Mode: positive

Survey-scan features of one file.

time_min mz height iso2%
4.91 719.102 1.6e2 -
4.91 862.957 1.6e2 102
4.91 733.078 1.5e2 -
4.91 861.971 1.5e2 -
4.91 400.995 1.5e2 -
4.91 207.979 1.4e2 -
4.91 1133.072 1.3e2 71
4.91 431.019 1.2e2 -
4.91 1131.086 1.2e2 -
4.91 773.055 9.4e1 -
4.91 468.958 9.2e1 -
4.91 858.957 8.6e1 -
4.91 808.047 8.5e1 -
4.91 305.023 8.4e1 -
4.91 871.309 6.6e1 -
4.91 794.997 6.2e1 -
4.91 381.038 6.1e1 -
4.91 462.958 6.1e1 -
4.91 933.160 5.7e1 -
4.91 466.960 5.6e1 -
4.91 584.968 4.8e1 -
4.91 207.794 4.7e1 -
4.91 855.319 4.5e1 -
4.91 706.119 4.4e1 -
4.91 389.994 4.2e1 -
4.92 743.070 1.7e2 -
4.92 399.996 1.7e2 -
4.92 793.006 8.9e1 -
4.92 1132.058 8.5e1 -
4.92 524.018 5.6e1 -
4.92 785.053 5.4e1 -
4.92 1061.117 5.3e1 -
4.92 787.045 4.8e1 -
4.93 518.102 5.3e1 -
4.93 911.102 4.9e1 -
4.94 571.017 1.9e2 -
4.94 746.102 9.4e1 -
4.94 116.033 8.0e1 -
4.94 753.059 6.8e1 -
4.94 580.018 4.9e1 -
4.95 205.988 1.7e2 -
4.95 578.020 1.6e2 -
4.95 119.051 1.6e2 -
4.95 206.988 1.2e2 -
4.95 751.063 1.2e2 -
4.95 115.037 1.0e2 -
4.95 456.985 6.2e1 -
4.95 163.946 5.3e1 -
4.95 146.996 5.1e1 -
4.95 448.951 4.8e1 -
4.95 118.067 4.6e1 -
4.96 161.951 1.3e2 -
4.96 281.951 1.1e2 -
4.96 200.015 1.0e2 -
4.96 137.988 6.7e1 -
4.96 446.952 5.8e1 -
4.96 138.981 9.3e1 -
4.97 903.141 8.1e1 -
4.98 355.106 8.5e1 -
4.98 539.222 4.7e1 -
4.99 573.258 1.7e2 -
4.99 128.950 4.7e1 -
5.00 561.158 5.9e1 -
5.00 493.169 5.1e1 -
5.01 158.959 1.4e2 -
5.02 563.066 8.5e1 -
5.03 355.111 1.4e2 -
5.06 335.052 5.8e1 -
5.07 141.957 1.0e2 -
5.07 615.116 8.9e1 -
5.07 559.194 8.2e1 -
5.07 147.932 6.1e1 -
5.07 408.984 6.0e1 -
5.07 474.028 1.0e2 -
5.07 176.107 7.2e1 -
5.07 515.057 7.1e1 -
5.07 541.193 6.2e1 -
5.07 476.028 5.3e1 -
5.08 140.950 9.7e1 -
5.10 317.146 5.3e1 -
5.10 133.973 4.2e1 -
5.11 350.109 7.9e1 -
5.14 137.965 5.1e1 -
5.16 209.149 4.8e1 -
5.18 140.994 9.1e1 -
5.18 139.986 6.5e1 -
5.18 114.960 4.7e1 -
5.18 149.024 4.3e1 -
5.18 539.224 6.8e1 -
5.18 231.972 5.3e1 -
5.20 145.952 9.5e1 -
5.23 617.247 9.3e1 -
5.23 518.017 4.3e1 -
5.23 522.014 1.6e2 -
5.23 222.094 1.4e2 -
5.23 440.061 9.6e1 -
5.23 747.316 7.3e1 -
5.23 204.086 6.0e1 -
5.23 238.087 4.9e1 -
5.24 384.142 7.7e1 -
5.24 147.934 7.2e1 -
5.24 538.015 5.3e1 -
5.24 405.119 4.5e1 -
5.25 481.183 1.2e2 -
5.25 335.054 1.1e2 -
5.25 501.132 6.3e1 -
5.26 487.115 1.8e2 15
5.26 339.063 1.2e2 -
5.26 539.099 8.0e1 -
5.26 317.045 7.3e1 -
5.27 783.297 1.8e2 -
5.27 799.293 1.3e2 -
5.27 593.074 4.2e1 -
5.28 101.964 6.9e1 -
5.28 191.139 6.6e1 -
5.29 463.172 5.8e1 -
5.29 538.105 4.5e1 -
5.32 113.963 9.9e1 -
5.35 617.124 4.2e1 -
5.37 592.168 1.1e2 -
5.37 695.106 4.5e1 -
5.38 592.172 1.3e2 -
5.38 559.152 4.7e1 -
5.38 484.070 4.6e1 -
5.39 159.062 6.6e1 -
5.39 186.951 5.2e1 -
5.40 142.986 4.5e1 -
5.40 145.951 8.8e1 -
5.42 178.988 5.1e1 -
5.43 184.982 1.5e2 -
5.45 871.313 7.6e1 -
5.45 140.994 6.9e1 -
5.46 207.135 1.8e2 -
5.46 139.985 7.3e1 -
5.46 125.963 6.3e1 -
5.46 130.966 4.2e1 -
5.47 225.143 8.9e1 -
5.48 154.965 8.2e1 -
5.48 149.931 7.6e1 -
5.51 137.962 7.0e1 -
5.51 186.978 6.2e1 -
5.52 114.959 4.7e1 -
5.53 130.064 5.7e1 -
5.54 457.199 9.6e1 -
5.56 147.931 8.0e1 -
5.56 182.960 6.2e1 -
5.62 147.934 7.4e1 -
5.64 186.968 1.0e2 -
5.65 207.154 9.0e1 -
5.65 604.273 6.8e1 -
5.65 229.136 6.1e1 -
5.65 601.253 4.5e1 -
5.66 375.031 4.5e1 -
5.67 777.323 4.3e1 -
5.67 551.120 9.4e1 -
5.67 697.257 5.7e1 -
5.68 665.271 1.9e2 -
5.69 369.107 1.6e2 -
5.69 141.956 8.9e1 -
5.69 207.059 7.0e1 -
5.70 369.113 1.2e2 -
5.70 457.199 7.7e1 -
5.70 207.062 5.8e1 -
5.73 541.186 5.3e1 -
5.73 149.022 4.6e1 -
5.76 158.960 1.2e2 -
5.78 154.966 6.8e1 -
5.78 439.192 4.8e1 -
5.78 140.950 1.1e2 -
5.78 335.059 4.2e1 -
5.79 101.964 6.9e1 -
5.80 171.146 6.5e1 -
5.82 128.050 4.5e1 -
5.83 140.994 6.4e1 -
5.83 114.958 4.7e1 -
5.84 140.992 9.5e1 -
5.84 241.195 7.0e1 -
5.84 161.093 5.5e1 -
5.88 142.989 4.4e1 -
5.89 139.985 7.8e1 -
5.89 737.296 5.1e1 -
5.90 513.043 7.1e1 -
5.90 335.056 5.0e1 -
5.91 547.133 7.1e1 -
5.91 737.079 4.5e1 -
5.91 133.973 4.5e1 -
5.92 635.261 1.1e2 -
5.92 1237.507 6.9e1 -
5.92 1236.771 5.3e1 -
5.93 1237.520 5.9e1 -
5.93 182.958 5.8e1 -
5.93 149.022 4.4e1 -
5.96 538.027 1.1e2 -
5.96 414.152 6.8e1 -
5.97 218.100 1.4e2 -
5.97 451.070 1.3e2 -
5.97 292.028 1.2e2 62
5.97 489.128 1.2e2 -
5.97 550.030 1.1e2 -
5.97 532.037 9.4e1 -
5.97 138.125 8.4e1 -
5.97 252.103 8.3e1 -
5.97 586.076 8.0e1 -
5.97 238.106 6.2e1 -
5.97 343.110 4.9e1 -
5.97 504.057 4.3e1 -
5.98 459.119 1.6e2 -
5.98 545.051 1.4e2 -
5.98 456.074 1.1e2 -
5.98 202.122 1.1e2 -
5.98 532.031 8.3e1 -
5.98 141.956 7.6e1 -
5.98 458.099 6.6e1 -
5.99 552.030 5.1e1 -
6.00 407.070 4.5e1 -
6.04 149.932 7.3e1 -
6.05 182.958 6.5e1 -
6.07 178.988 5.1e1 -
6.14 575.171 8.1e1 -
6.17 177.052 5.1e1 -
6.17 599.113 4.9e1 -
6.23 114.958 4.4e1 -
6.27 599.123 1.3e2 -
6.27 154.965 8.1e1 -
6.27 209.149 5.0e1 -
6.28 677.266 6.7e1 -
6.29 178.986 6.1e1 -
6.32 179.104 1.3e2 -
6.32 161.093 1.0e2 -
6.32 231.970 9.9e1 -
6.32 189.089 8.5e1 -
6.32 163.109 8.2e1 -
6.32 207.096 6.5e1 -
6.32 366.033 5.2e1 -
6.32 133.099 4.6e1 -
6.32 507.178 4.2e1 -
6.33 599.117 1.7e2 60
6.33 408.987 1.1e2 -
6.33 191.140 1.1e2 -
6.33 631.268 1.0e2 -
6.33 395.037 6.8e1 -
6.33 408.981 9.3e1 -
6.33 632.266 4.8e1 -
6.38 182.960 5.8e1 -
6.40 545.211 7.5e1 -
6.43 186.975 7.1e1 -
6.45 559.188 4.4e1 -
6.49 178.989 5.6e1 -
6.49 147.932 9.4e1 -
6.50 141.956 8.1e1 -
6.50 182.959 5.6e1 -
6.50 191.138 5.3e1 -
6.51 140.994 9.8e1 -
6.52 139.986 7.2e1 -
6.52 186.977 6.9e1 -
6.54 114.957 4.7e1 -
6.55 142.986 4.7e1 -
6.56 178.989 6.0e1 -
6.57 399.030 1.1e2 -
6.57 179.104 4.4e1 -
6.58 133.973 4.5e1 -
6.61 140.951 1.1e2 -
6.62 829.298 7.8e1 -
6.62 522.213 5.8e1 -
6.66 186.975 8.0e1 -
6.66 495.072 4.3e1 -
6.67 206.063 1.3e2 -
6.67 493.075 9.9e1 -
6.67 140.989 8.4e1 -
6.67 317.045 4.8e1 -
6.67 408.987 4.6e1 -
6.70 186.971 8.5e1 -
6.77 182.961 5.6e1 -
6.78 145.953 1.0e2 -
6.79 698.246 4.3e1 -
6.84 117.959 1.6e2 -
6.85 209.112 5.6e1 -
6.86 149.022 4.5e1 -
6.92 186.975 6.3e1 -
6.92 182.961 5.7e1 -
6.93 140.990 8.6e1 -
6.93 579.148 4.4e1 -
7.01 186.978 7.3e1 -
7.03 177.051 6.3e1 -
7.04 182.958 5.8e1 -
7.04 579.156 7.8e1 -
7.05 579.147 8.0e1 -
7.08 140.994 8.2e1 -
7.09 101.965 7.6e1 -
7.09 164.041 4.7e1 -
7.09 114.959 4.5e1 -
7.13 133.972 4.7e1 -
7.14 182.957 6.0e1 -
7.15 111.517 4.6e1 -
7.21 135.078 5.5e1 -
7.23 209.113 7.3e1 -
7.27 139.986 7.1e1 -
7.28 147.932 9.0e1 -
7.29 186.977 6.6e1 -
7.30 184.983 1.5e2 -
7.30 226.174 6.7e1 -
7.32 182.961 7.6e1 -
7.33 435.108 1.1e2 49
7.33 186.973 6.9e1 -
7.33 324.980 4.4e1 -
7.37 140.992 7.9e1 -
7.39 186.978 6.3e1 -
7.39 178.988 5.5e1 -
7.40 133.974 4.3e1 -
7.41 137.963 6.6e1 -
7.42 698.248 7.5e1 -
7.46 238.177 4.4e1 -
7.49 390.969 5.1e1 -
7.52 390.976 4.8e1 -
7.52 286.956 4.8e1 -
7.53 125.963 6.1e1 -
7.53 284.957 5.3e1 -
7.53 222.076 5.0e1 -
7.57 846.321 1.5e2 31
7.57 147.932 8.7e1 -
7.57 140.992 8.1e1 -
7.59 879.320 7.1e1 27
7.61 186.978 8.1e1 -
7.61 227.121 7.9e1 -
7.62 137.963 7.3e1 -
7.63 141.956 6.5e1 -
7.66 291.210 4.9e1 -
7.67 140.950 1.0e2 -
7.68 114.957 4.4e1 -
7.70 178.986 5.0e1 -
7.70 149.022 4.8e1 -
7.76 562.135 4.8e1 -
7.78 408.986 6.2e1 -
7.82 408.980 6.0e1 49
7.83 815.311 5.5e1 -
7.84 113.963 5.8e1 -
7.86 111.518 4.5e1 -
7.86 142.988 4.2e1 -
7.87 186.980 5.5e1 -
7.90 154.965 6.8e1 -
7.92 140.992 9.1e1 -
7.95 141.958 6.0e1 -
7.97 140.994 7.1e1 -
7.98 482.214 9.7e1 -
7.99 317.043 1.0e2 -
7.99 623.279 8.0e1 -
7.99 291.187 5.0e1 -
8.01 447.176 6.3e1 -
8.02 410.979 9.2e1 -
8.02 335.054 1.0e2 -
8.02 487.172 5.5e1 -
8.03 624.276 4.6e1 -
8.04 186.977 6.3e1 -
8.04 139.984 5.8e1 -
8.04 465.675 5.3e1 -
8.12 349.231 8.6e1 -
8.13 149.021 4.2e1 -
8.16 661.236 6.5e1 38
8.16 141.956 4.9e1 -
8.21 228.191 5.7e1 -
8.22 149.022 4.9e1 -
8.23 481.227 5.9e1 -
8.23 141.953 5.0e1 -
8.24 186.974 7.4e1 -
8.24 637.258 6.5e1 -
8.25 140.992 8.7e1 -
8.25 944.333 5.0e1 -
8.26 944.341 6.5e1 -
8.27 465.673 1.1e2 -
8.30 338.013 7.8e1 -
8.30 341.990 1.0e2 -
8.31 231.031 4.5e1 -
8.32 339.992 1.2e2 -
8.33 336.018 1.3e2 -
8.33 256.075 1.1e2 -
8.37 336.014 1.1e2 -
8.38 339.997 8.3e1 -
8.39 114.961 4.3e1 -
8.41 145.953 9.1e1 -
8.41 477.228 5.3e1 -
8.42 281.170 5.4e1 -
8.43 140.951 1.1e2 -
8.44 141.957 5.5e1 -
8.49 186.975 8.7e1 -
8.52 114.957 4.2e1 -
8.61 140.992 8.7e1 -
8.62 220.165 1.9e2 -
8.62 221.171 6.4e1 -
8.63 236.162 4.9e1 -
8.64 288.286 7.9e1 -
8.66 178.988 5.8e1 -
8.71 145.953 9.2e1 -
8.71 154.967 5.1e1 -
8.75 140.993 7.3e1 -
8.78 182.959 6.9e1 -
8.79 125.963 5.7e1 -
8.80 243.879 4.5e1 -
8.83 158.961 6.9e1 -
8.87 635.240 4.6e1 -
8.89 186.977 6.9e1 -
